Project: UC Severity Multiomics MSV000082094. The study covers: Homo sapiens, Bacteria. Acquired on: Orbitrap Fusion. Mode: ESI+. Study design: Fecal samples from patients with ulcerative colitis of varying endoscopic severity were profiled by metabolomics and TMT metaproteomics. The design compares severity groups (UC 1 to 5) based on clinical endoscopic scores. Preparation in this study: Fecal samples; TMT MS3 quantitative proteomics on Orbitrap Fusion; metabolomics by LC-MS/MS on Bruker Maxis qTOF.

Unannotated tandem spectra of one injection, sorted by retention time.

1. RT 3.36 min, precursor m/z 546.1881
(126.089 11)
(129.102 4)
(138.092 5)
(159.118 5)
(173.126 6)
(200.137 5)
(215.136 4)
(248.124 4)
(251.103 4)
(287.164 4)
(326.174 4)
(346.063 4)
(358.066 4)
(385.087 10)
(386.082 8)
(403.094 100)
(404.095 30)
(405.093 7)

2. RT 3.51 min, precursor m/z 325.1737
(93.072 4)
(122.061 3)
(126.093 5)
(136.074 100)
(137.061 6)
(137.079 11)
(146.057 2)
(164.069 49)
(205.090 2)
(214.081 3)
(222.130 2)

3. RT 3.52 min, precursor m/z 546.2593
(86.099 9)
(126.088 7)
(129.101 7)
(146.026 7)
(181.059 23)
(191.048 8)
(199.069 23)
(199.180 13)
(257.056 9)
(294.142 8)
(302.081 20)
(312.154 28)
(320.091 9)
(385.086 8)
(403.094 100)
(404.103 19)
(433.168 12)
(546.264 8)

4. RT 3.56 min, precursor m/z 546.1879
(86.094 2)
(120.079 2)
(126.092 7)
(127.096 2)
(130.104 2)
(156.077 2)
(186.088 2)
(187.107 6)
(238.017 2)
(240.132 2)
(312.155 3)
(385.084 13)
(386.082 3)
(387.081 2)
(403.092 100)
(404.096 19)
(405.091 8)
(406.094 4)

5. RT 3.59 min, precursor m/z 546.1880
(110.072 7)
(113.070 8)
(120.079 17)
(126.092 11)
(129.100 9)
(136.068 7)
(163.090 11)
(164.069 7)
(171.111 7)
(180.101 7)
(181.059 8)
(187.102 18)
(194.118 8)
(199.109 6)
(215.135 9)
(385.082 24)
(403.092 100)
(404.091 36)

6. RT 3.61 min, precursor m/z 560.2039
(124.074 5)
(126.090 8)
(163.042 4)
(172.066 4)
(180.102 5)
(188.063 4)
(213.164 3)
(229.151 6)
(235.100 4)
(251.105 4)
(257.096 3)
(260.081 4)
(271.102 5)
(385.085 10)
(403.095 100)
(404.097 17)
(405.096 8)
(450.149 4)

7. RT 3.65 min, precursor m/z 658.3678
(111.042 34)
(129.102 44)
(157.135 37)
(159.102 23)
(185.128 37)
(191.124 23)
(203.143 23)
(215.142 33)
(217.090 22)
(227.088 23)
(227.172 21)
(229.117 29)
(257.128 22)
(307.135 30)
(369.107 25)
(385.186 24)
(490.258 22)
(658.361 100)

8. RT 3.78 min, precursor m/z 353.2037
(91.054 3)
(108.080 4)
(119.050 3)
(120.077 3)
(136.074 34)
(137.081 6)
(140.073 3)
(144.082 3)
(162.095 3)
(164.069 6)
(180.100 6)
(188.068 3)
(196.095 100)
(197.098 12)
(199.116 3)
(204.078 4)
(219.112 3)
(295.129 3)

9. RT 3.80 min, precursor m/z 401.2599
(89.061 26)
(102.069 9)
(132.078 7)
(132.094 8)
(133.086 100)
(175.113 7)
(177.111 49)
(207.112 10)
(208.105 7)
(221.136 12)
(241.149 7)
(278.119 10)
(283.175 14)
(289.154 9)
(331.166 8)
(339.152 8)
(362.192 7)
(399.195 10)

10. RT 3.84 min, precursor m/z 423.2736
(89.060 32)
(111.070 8)
(126.086 6)
(133.085 100)
(134.088 13)
(166.088 7)
(175.092 11)
(177.113 50)
(178.114 6)
(180.102 14)
(182.121 7)
(195.121 5)
(199.107 6)
(221.140 18)
(239.145 6)
(241.098 8)
(354.234 6)
(419.227 9)

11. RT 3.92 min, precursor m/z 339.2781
(93.079 3)
(93.093 4)
(108.107 4)
(122.094 7)
(124.108 5)
(136.111 100)
(137.113 15)
(138.128 4)
(162.139 3)
(164.112 83)
(165.117 10)
(166.124 3)
(180.089 5)
(181.146 3)
(182.127 9)
(210.174 3)
(277.154 3)
(289.225 3)

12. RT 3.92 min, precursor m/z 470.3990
(80.076 7)
(87.067 9)
(89.085 59)
(131.106 6)
(133.122 100)
(134.122 10)
(144.115 7)
(155.139 8)
(166.131 7)
(175.140 9)
(177.157 90)
(178.161 10)
(180.146 13)
(188.155 6)
(221.195 26)
(239.209 9)
(265.237 13)
(283.244 21)

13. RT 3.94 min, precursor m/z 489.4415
(87.068 9)
(89.083 35)
(102.096 7)
(133.120 100)
(165.130 8)
(175.136 10)
(177.159 76)
(180.149 12)
(188.153 9)
(221.195 18)
(229.217 6)
(243.195 12)
(256.161 46)
(257.166 10)
(283.248 16)
(307.252 8)
(331.258 6)
(353.307 8)

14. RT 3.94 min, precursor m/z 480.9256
(87.069 9)
(89.082 38)
(126.123 7)
(133.121 100)
(177.157 30)
(180.150 25)
(188.121 8)
(191.172 9)
(221.193 16)
(225.180 7)
(234.173 11)
(265.235 11)
(275.187 7)
(276.195 8)
(283.244 8)
(309.268 15)
(321.229 7)
(479.394 6)

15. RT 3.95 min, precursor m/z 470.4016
(80.079 6)
(89.082 28)
(107.081 5)
(107.098 5)
(130.117 8)
(133.120 100)
(166.126 7)
(177.156 64)
(178.159 12)
(182.071 5)
(182.120 6)
(211.195 7)
(221.196 26)
(222.199 8)
(239.206 6)
(261.197 5)
(327.244 6)
(345.238 5)

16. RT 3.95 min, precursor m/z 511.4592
(89.084 22)
(126.124 6)
(131.101 9)
(133.120 100)
(168.146 9)
(175.139 14)
(177.158 45)
(180.147 16)
(181.155 5)
(215.196 6)
(221.198 26)
(229.211 10)
(234.171 5)
(265.239 7)
(283.249 13)
(305.235 7)
(313.212 6)
(412.427 8)

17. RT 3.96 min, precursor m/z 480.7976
(89.060 33)
(90.064 10)
(126.091 7)
(131.070 9)
(133.085 100)
(134.088 14)
(142.089 6)
(155.100 7)
(175.095 11)
(177.110 67)
(178.111 9)
(180.101 11)
(195.116 8)
(221.135 17)
(222.146 5)
(234.107 8)
(283.173 8)
(460.304 8)

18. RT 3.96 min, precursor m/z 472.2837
(86.098 9)
(89.059 33)
(102.069 9)
(120.047 8)
(133.084 100)
(147.116 9)
(168.104 14)
(175.095 8)
(177.110 50)
(180.103 22)
(181.101 11)
(195.119 9)
(205.097 7)
(221.134 13)
(229.123 11)
(229.154 28)
(239.145 17)
(256.095 8)

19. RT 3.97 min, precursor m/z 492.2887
(89.060 42)
(90.059 5)
(133.084 100)
(134.089 8)
(166.084 5)
(177.109 68)
(178.114 11)
(180.102 7)
(188.100 5)
(210.115 7)
(221.134 17)
(222.136 6)
(239.144 10)
(256.093 10)
(265.160 9)
(283.170 13)
(305.146 6)
(309.187 8)

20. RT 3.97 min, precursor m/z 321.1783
(108.080 100)
(109.083 23)
(120.080 22)
(124.073 16)
(137.085 17)
(138.089 43)
(140.073 18)
(180.102 40)
(186.093 15)
(188.109 15)
(196.096 24)
(202.121 24)
(216.099 16)
(230.121 16)
(231.118 20)
(232.095 53)
(232.135 17)
(246.106 24)

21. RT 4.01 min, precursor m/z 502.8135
(89.060 23)
(117.094 4)
(124.081 4)
(133.086 100)
(134.085 4)
(146.093 4)
(175.096 7)
(177.111 61)
(178.115 4)
(221.134 11)
(239.147 6)
(263.141 4)
(265.160 5)
(269.132 4)
(283.174 7)
(293.107 4)
(307.180 4)
(397.241 4)

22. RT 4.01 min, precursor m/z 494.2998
(89.060 28)
(117.089 7)
(133.085 100)
(134.088 7)
(168.105 7)
(177.110 44)
(178.111 8)
(180.100 23)
(181.101 7)
(183.151 8)
(184.074 7)
(206.080 9)
(221.135 10)
(309.180 8)
(371.152 7)
(399.210 8)
(404.257 7)
(492.306 7)

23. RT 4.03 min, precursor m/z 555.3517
(89.060 21)
(124.076 5)
(130.086 6)
(131.068 8)
(133.086 100)
(155.101 8)
(161.116 5)
(175.098 9)
(177.112 55)
(179.115 5)
(180.103 11)
(199.119 7)
(221.136 19)
(229.154 6)
(239.142 7)
(283.173 7)
(353.218 5)
(435.217 5)

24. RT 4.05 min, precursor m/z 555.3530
(89.060 28)
(102.067 5)
(117.091 4)
(131.072 6)
(133.086 100)
(134.090 8)
(144.078 10)
(175.097 9)
(177.111 63)
(178.114 8)
(180.099 5)
(199.123 8)
(221.138 21)
(227.174 5)
(229.154 8)
(239.145 6)
(265.164 11)
(283.172 8)

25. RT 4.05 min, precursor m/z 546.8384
(89.061 32)
(126.092 4)
(130.066 4)
(131.070 12)
(133.085 100)
(134.090 9)
(155.098 7)
(175.094 7)
(177.111 61)
(178.113 4)
(180.101 8)
(181.103 4)
(221.136 17)
(283.171 8)
(284.174 4)
(353.205 5)
(361.167 5)
(545.323 4)

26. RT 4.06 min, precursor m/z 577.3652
(87.047 7)
(89.060 14)
(131.072 12)
(133.087 100)
(134.089 6)
(155.102 5)
(175.098 14)
(177.113 56)
(178.117 8)
(180.102 13)
(210.121 5)
(221.137 21)
(239.152 7)
(265.165 12)
(283.129 7)
(283.177 12)
(291.181 5)
(309.184 6)

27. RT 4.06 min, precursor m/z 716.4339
(133.085 100)
(155.068 15)
(177.111 44)
(195.123 21)
(217.110 15)
(221.135 15)
(239.146 13)
(283.174 17)
(305.178 14)
(327.201 14)
(331.167 16)
(349.176 15)
(393.214 12)
(415.249 16)
(419.230 16)
(459.278 16)
(463.249 12)
(481.249 10)

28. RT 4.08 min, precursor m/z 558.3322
(89.060 18)
(117.091 7)
(131.069 5)
(133.086 100)
(134.091 11)
(144.075 6)
(155.099 5)
(166.091 6)
(177.111 70)
(180.102 7)
(188.101 7)
(210.117 7)
(221.139 22)
(239.150 6)
(265.163 7)
(283.172 7)
(309.183 4)
(353.215 6)

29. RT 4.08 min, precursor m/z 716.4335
(133.085 100)
(156.073 15)
(173.084 9)
(177.111 75)
(180.102 13)
(195.122 10)
(201.115 11)
(217.098 9)
(221.139 13)
(239.149 10)
(305.180 22)
(327.192 9)
(331.169 10)
(349.187 14)
(371.222 17)
(375.198 15)
(459.277 10)
(476.313 11)

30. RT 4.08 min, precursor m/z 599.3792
(89.058 13)
(102.067 6)
(129.107 6)
(131.067 10)
(133.085 100)
(134.090 7)
(166.088 5)
(177.112 64)
(180.102 21)
(188.107 7)
(199.123 8)
(221.136 14)
(229.150 6)
(263.142 6)
(265.170 9)
(309.190 7)
(397.243 9)
(597.360 11)

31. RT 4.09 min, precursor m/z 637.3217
(166.082 2)
(180.099 5)
(343.164 54)
(344.171 100)
(345.173 21)
(346.170 3)
(469.259 14)
(470.263 5)
(494.235 2)
(512.240 11)
(513.245 5)
(635.299 2)
(637.325 27)

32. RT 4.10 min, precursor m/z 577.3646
(87.043 5)
(89.059 27)
(131.072 6)
(133.086 100)
(134.090 7)
(144.079 7)
(155.099 8)
(166.090 7)
(175.096 8)
(177.112 72)
(178.116 6)
(199.126 8)
(210.116 4)
(221.138 28)
(239.150 5)
(265.162 8)
(283.174 11)
(309.187 6)

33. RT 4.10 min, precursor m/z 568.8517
(87.044 5)
(89.061 22)
(117.093 6)
(133.086 100)
(134.090 6)
(155.098 4)
(175.096 4)
(177.110 64)
(178.116 5)
(180.100 7)
(199.116 4)
(221.136 24)
(222.139 4)
(262.079 5)
(265.161 5)
(283.173 8)
(353.210 6)
(371.228 5)

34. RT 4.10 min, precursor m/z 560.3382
(87.045 8)
(89.062 20)
(102.069 5)
(124.081 9)
(131.070 5)
(133.085 100)
(134.092 6)
(144.080 5)
(155.097 10)
(175.091 10)
(177.110 79)
(178.112 10)
(180.102 13)
(221.134 12)
(239.146 9)
(243.130 4)
(283.169 6)
(309.188 5)

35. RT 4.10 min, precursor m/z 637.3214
(180.101 4)
(343.165 43)
(344.173 100)
(345.175 22)
(346.181 3)
(468.246 3)
(469.257 19)
(470.256 4)
(512.239 15)
(513.240 4)
(635.306 2)
(637.322 30)

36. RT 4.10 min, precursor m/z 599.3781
(87.045 10)
(89.061 24)
(117.092 9)
(131.072 10)
(133.087 100)
(144.079 5)
(166.089 8)
(175.095 6)
(177.112 86)
(180.102 6)
(199.126 6)
(219.122 6)
(221.137 21)
(265.160 8)
(283.181 9)
(327.199 8)
(353.218 10)
(371.221 6)

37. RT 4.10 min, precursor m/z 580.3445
(89.060 26)
(117.091 6)
(124.079 4)
(133.087 100)
(134.089 10)
(144.077 7)
(155.102 5)
(166.089 11)
(175.095 7)
(177.113 59)
(178.117 5)
(188.104 7)
(199.129 7)
(221.140 20)
(239.145 4)
(265.162 4)
(283.176 9)
(309.191 5)

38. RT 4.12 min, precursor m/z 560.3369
(89.058 46)
(111.042 13)
(111.076 15)
(131.069 15)
(133.083 100)
(134.087 14)
(166.094 12)
(177.110 91)
(178.118 11)
(180.102 31)
(229.118 11)
(239.142 15)
(247.110 11)
(283.174 19)
(305.156 15)
(371.229 11)
(375.201 11)
(437.239 10)

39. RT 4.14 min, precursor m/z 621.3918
(89.060 29)
(117.090 7)
(131.071 7)
(133.085 100)
(134.087 7)
(166.088 6)
(175.095 11)
(177.110 88)
(178.113 7)
(188.103 6)
(199.124 9)
(221.136 24)
(239.147 7)
(265.161 6)
(283.175 9)
(309.188 5)
(327.199 6)
(397.241 5)

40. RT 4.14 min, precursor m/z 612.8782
(87.045 3)
(89.059 21)
(113.060 4)
(124.082 4)
(131.072 7)
(133.086 100)
(134.093 4)
(175.096 9)
(177.111 59)
(178.116 7)
(219.124 13)
(221.137 28)
(239.152 3)
(265.164 6)
(309.186 9)
(353.210 3)
(593.330 6)
(611.333 18)

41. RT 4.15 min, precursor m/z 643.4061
(87.046 7)
(89.060 26)
(133.085 100)
(134.090 8)
(155.098 8)
(175.097 10)
(177.111 89)
(180.101 6)
(188.099 6)
(221.139 37)
(265.162 8)
(283.173 9)
(309.197 7)
(327.202 8)
(518.243 6)
(640.331 8)
(641.300 7)
(641.338 6)

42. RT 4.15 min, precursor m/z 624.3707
(89.060 27)
(133.085 100)
(134.089 10)
(144.077 13)
(166.090 10)
(175.096 13)
(177.111 91)
(178.113 10)
(188.101 13)
(199.125 12)
(210.116 13)
(219.120 7)
(221.137 35)
(232.131 8)
(243.150 7)
(265.162 10)
(283.174 14)
(309.185 11)

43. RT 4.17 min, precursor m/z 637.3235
(133.087 2)
(343.166 34)
(344.173 100)
(345.176 20)
(346.179 2)
(469.259 17)
(470.262 5)
(512.239 12)
(513.244 4)
(637.327 23)

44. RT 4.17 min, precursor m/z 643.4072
(89.060 26)
(131.069 8)
(133.085 100)
(144.077 6)
(155.098 8)
(175.096 15)
(177.111 90)
(178.116 8)
(199.125 8)
(210.112 6)
(221.138 29)
(239.149 8)
(265.159 7)
(283.170 5)
(309.190 8)
(327.198 7)
(397.237 6)
(640.331 6)

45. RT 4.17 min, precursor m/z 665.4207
(89.061 28)
(113.057 9)
(131.068 13)
(133.085 100)
(166.088 8)
(175.096 13)
(177.112 87)
(178.114 15)
(188.101 13)
(219.124 7)
(221.138 30)
(265.165 16)
(283.178 19)
(303.168 9)
(309.192 10)
(327.204 12)
(353.217 10)
(371.220 7)

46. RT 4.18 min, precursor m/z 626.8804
(89.058 20)
(117.091 10)
(133.085 100)
(134.087 6)
(166.091 7)
(168.108 7)
(175.096 11)
(177.110 80)
(178.114 8)
(188.104 6)
(199.123 12)
(221.137 25)
(265.162 9)
(283.174 9)
(303.169 6)
(309.192 8)
(327.193 9)
(333.180 9)

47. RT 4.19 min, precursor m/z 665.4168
(89.060 20)
(117.091 8)
(131.070 15)
(133.085 100)
(134.087 9)
(166.090 9)
(175.096 9)
(177.111 76)
(178.115 7)
(199.123 13)
(219.122 9)
(221.136 27)
(265.162 17)
(283.172 14)
(309.191 7)
(327.198 7)
(353.216 11)
(397.242 8)

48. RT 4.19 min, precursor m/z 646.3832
(89.060 19)
(117.091 6)
(133.085 100)
(155.097 9)
(166.088 8)
(175.094 7)
(177.112 74)
(178.117 8)
(188.103 9)
(199.123 11)
(219.120 6)
(221.136 32)
(243.148 9)
(265.165 10)
(283.172 10)
(309.190 7)
(353.214 6)
(397.239 5)

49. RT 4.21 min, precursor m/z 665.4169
(89.060 20)
(131.069 8)
(133.085 100)
(134.088 8)
(155.097 7)
(166.089 7)
(175.095 10)
(177.111 76)
(178.115 6)
(188.101 8)
(199.124 16)
(221.136 35)
(243.148 6)
(265.164 8)
(283.172 10)
(309.187 6)
(343.160 7)
(353.215 6)

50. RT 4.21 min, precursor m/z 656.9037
(89.059 24)
(117.089 6)
(131.068 10)
(133.084 100)
(134.089 6)
(175.096 11)
(177.111 78)
(180.099 6)
(199.127 7)
(221.135 23)
(265.159 11)
(283.170 10)
(309.187 11)
(321.184 6)
(341.143 14)
(353.212 9)
(371.222 5)
(397.237 6)

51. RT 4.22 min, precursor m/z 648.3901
(89.059 20)
(131.067 14)
(133.084 100)
(134.086 7)
(155.099 8)
(175.092 11)
(177.110 69)
(180.097 11)
(188.101 6)
(210.112 6)
(221.135 18)
(222.144 6)
(265.160 9)
(283.172 13)
(303.168 9)
(319.164 6)
(321.171 6)
(371.215 6)

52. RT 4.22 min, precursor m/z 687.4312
(89.059 22)
(117.090 7)
(133.084 100)
(134.088 7)
(166.091 9)
(175.096 9)
(177.110 96)
(178.115 10)
(188.102 7)
(199.124 9)
(219.123 7)
(221.136 34)
(243.146 8)
(265.165 12)
(283.176 10)
(309.189 13)
(327.197 5)
(353.211 7)

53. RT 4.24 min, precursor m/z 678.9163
(89.060 13)
(131.070 11)
(133.085 100)
(134.091 10)
(161.117 7)
(175.092 15)
(177.112 84)
(178.113 7)
(180.100 8)
(199.124 6)
(219.122 7)
(221.137 30)
(239.148 7)
(265.164 13)
(283.172 8)
(309.185 9)
(327.201 7)
(353.219 10)

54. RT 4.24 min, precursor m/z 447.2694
(89.060 42)
(102.068 12)
(117.091 11)
(121.065 11)
(129.102 9)
(131.072 11)
(132.084 10)
(133.085 100)
(155.079 11)
(166.090 11)
(177.109 61)
(180.100 31)
(221.134 11)
(259.057 9)
(275.170 9)
(342.125 9)
(428.303 23)
(430.318 12)

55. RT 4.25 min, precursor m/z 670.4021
(87.044 8)
(89.061 21)
(113.063 10)
(117.089 6)
(131.070 9)
(133.086 100)
(155.099 14)
(168.106 7)
(175.092 11)
(177.112 58)
(178.116 5)
(180.102 10)
(221.136 23)
(222.136 8)
(283.171 8)
(303.168 7)
(309.181 6)
(321.177 28)

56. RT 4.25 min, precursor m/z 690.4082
(89.060 27)
(131.069 6)
(133.085 100)
(134.089 8)
(155.099 7)
(166.085 7)
(175.094 12)
(177.111 92)
(178.112 6)
(188.101 10)
(199.122 11)
(210.114 6)
(219.119 7)
(221.137 29)
(265.161 8)
(283.174 10)
(309.188 6)
(353.210 7)

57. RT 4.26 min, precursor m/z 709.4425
(89.060 17)
(117.091 8)
(131.069 13)
(133.085 89)
(134.088 7)
(175.095 12)
(177.110 100)
(178.114 8)
(188.101 10)
(199.125 12)
(221.135 43)
(243.150 8)
(265.160 12)
(283.171 10)
(309.186 10)
(321.181 8)
(353.215 8)
(709.441 8)

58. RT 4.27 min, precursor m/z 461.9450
(87.047 5)
(89.060 23)
(102.067 8)
(116.067 5)
(117.091 5)
(133.085 100)
(144.077 6)
(146.091 4)
(175.095 8)
(177.111 32)
(180.102 19)
(181.099 4)
(221.136 17)
(283.175 7)
(291.162 6)
(331.163 4)
(339.166 9)
(340.173 10)

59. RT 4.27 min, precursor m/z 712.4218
(89.059 29)
(131.069 11)
(133.085 100)
(134.089 9)
(155.093 6)
(175.096 17)
(177.112 94)
(178.114 6)
(180.100 6)
(188.103 11)
(199.126 8)
(219.122 6)
(221.137 29)
(232.129 7)
(265.163 17)
(283.175 10)
(309.190 10)
(321.179 6)

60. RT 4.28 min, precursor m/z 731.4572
(89.060 20)
(131.070 8)
(133.085 100)
(134.089 5)
(161.116 5)
(166.090 9)
(175.095 9)
(177.111 64)
(188.103 9)
(199.125 10)
(210.116 5)
(221.138 32)
(239.148 5)
(243.151 7)
(265.162 8)
(283.171 6)
(309.190 7)
(353.217 6)
